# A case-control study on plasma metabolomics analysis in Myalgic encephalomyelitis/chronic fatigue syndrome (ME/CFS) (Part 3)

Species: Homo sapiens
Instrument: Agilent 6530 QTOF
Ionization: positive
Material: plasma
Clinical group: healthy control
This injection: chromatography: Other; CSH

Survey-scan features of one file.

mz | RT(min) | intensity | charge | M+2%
219.206 | 6.84 | 3.2e3 | - | -
778.588 | 6.84 | 2.8e3 | - | -
162.120 | 6.84 | 2.5e3 | - | -
642.599 | 6.86 | 3.6e3 | 1 | -
628.588 | 6.86 | 3.5e3 | - | -
199.174 | 6.86 | 3.4e3 | - | -
126.103 | 6.86 | 2.5e3 | - | -
656.616 | 6.87 | 8.1e3 | 1 | -
938.549 | 6.87 | 7.1e3 | - | -
524.876 | 6.87 | 3.1e3 | - | -
159.031 | 6.87 | 2.9e3 | - | -
242.121 | 6.87 | 3.2e3 | - | -
242.222 | 6.87 | 3.1e3 | - | -
998.510 | 6.87 | 3.1e3 | - | -
941.542 | 6.87 | 3.0e3 | 1 | -
200.074 | 6.87 | 2.9e3 | - | -
670.632 | 6.88 | 1.1e4 | 1 | 20
940.548 | 6.88 | 5.8e3 | 1 | 40
878.661 | 6.88 | 2.9e3 | - | -
818.660 | 6.88 | 2.6e3 | - | -
586.539 | 6.89 | 7.5e3 | 1 | -
551.507 | 6.89 | 4.9e3 | - | -
939.553 | 6.89 | 4.7e3 | - | -
628.581 | 6.89 | 3.1e3 | - | -
551.630 | 6.89 | 2.8e3 | - | -
552.436 | 6.90 | 5.8e3 | 1 | -
614.557 | 6.90 | 5.8e3 | - | -
618.519 | 6.90 | 5.6e3 | - | -
669.621 | 6.90 | 4.9e3 | - | -
924.016 | 6.90 | 3.4e3 | - | -
464.377 | 6.90 | 2.8e3 | - | -
381.286 | 6.90 | 2.8e3 | - | -
592.951 | 6.90 | 2.4e3 | - | -
252.228 | 6.91 | 3.2e3 | - | -
440.221 | 6.92 | 3.8e3 | - | -
302.148 | 6.92 | 2.6e3 | - | -
617.511 | 6.92 | 1.1e4 | - | -
577.517 | 6.92 | 1.1e4 | 1 | -
668.616 | 6.92 | 1.1e4 | - | -
654.601 | 6.92 | 9.9e3 | 1 | -
662.574 | 6.92 | 3.2e3 | - | -
254.239 | 6.92 | 3.1e3 | - | -
786.598 | 6.92 | 2.4e3 | - | -
655.602 | 6.93 | 4.8e3 | - | -
595.530 | 6.93 | 2.4e3 | - | -
550.627 | 6.94 | 4.7e3 | - | -
254.243 | 6.94 | 3.2e3 | - | -
606.973 | 6.94 | 2.8e3 | - | -
640.575 | 6.95 | 1.1e4 | 1 | -
242.122 | 6.95 | 4.1e3 | - | -
228.107 | 6.96 | 4.2e3 | - | -
440.217 | 6.96 | 4.1e3 | - | -
303.307 | 6.96 | 4.0e3 | - | -
829.708 | 6.96 | 3.4e3 | - | -
165.113 | 6.96 | 3.2e3 | - | -
709.652 | 6.97 | 1.3e4 | - | -
596.595 | 6.97 | 1.0e4 | 1 | 11
300.146 | 6.97 | 6.0e3 | - | -
206.091 | 6.97 | 3.6e3 | - | -
134.099 | 6.97 | 2.7e3 | - | -
644.531 | 6.97 | 6.2e3 | - | -
578.656 | 6.98 | 3.2e3 | - | -
464.373 | 6.98 | 3.1e3 | - | -
659.504 | 6.98 | 2.7e3 | - | -
828.702 | 6.99 | 1.2e4 | - | -
765.580 | 6.99 | 6.1e3 | - | -
603.534 | 6.99 | 5.1e3 | 1 | -
643.526 | 7.00 | 1.2e4 | - | -
694.633 | 7.00 | 1.1e4 | 1 | -
680.616 | 7.00 | 1.0e4 | - | -
790.682 | 7.00 | 6.9e3 | - | -
810.677 | 7.00 | 5.6e3 | 1 | -
480.397 | 7.00 | 3.5e3 | - | -
166.102 | 7.00 | 3.2e3 | - | -
604.537 | 7.00 | 2.8e3 | - | -
352.106 | 7.00 | 2.6e3 | - | -
710.650 | 7.01 | 4.2e3 | - | -
832.658 | 7.01 | 3.1e3 | - | -
785.666 | 7.02 | 4.9e3 | - | -
440.214 | 7.02 | 4.2e3 | - | -
228.104 | 7.02 | 3.2e3 | - | -
250.986 | 7.02 | 2.6e3 | - | -
812.681 | 7.02 | 2.4e3 | - | -
594.580 | 7.03 | 8.7e3 | 1 | -
576.570 | 7.03 | 4.1e3 | - | -
784.664 | 7.04 | 9.1e3 | - | -
806.649 | 7.04 | 4.3e3 | 1 | 29
138.906 | 7.04 | 3.4e3 | - | -
136.068 | 7.05 | 3.2e3 | - | -
138.904 | 7.05 | 2.4e3 | - | -
254.239 | 7.06 | 3.1e3 | - | -
258.098 | 7.06 | 3.1e3 | - | -
200.077 | 7.06 | 3.1e3 | - | -
829.702 | 7.06 | 2.6e3 | - | -
267.252 | 7.07 | 5.6e3 | - | -
302.146 | 7.07 | 3.9e3 | - | -
665.592 | 7.08 | 6.2e3 | - | -
628.586 | 7.08 | 4.0e3 | 1 | -
214.091 | 7.08 | 2.6e3 | - | -
823.665 | 7.09 | 8.1e3 | - | -
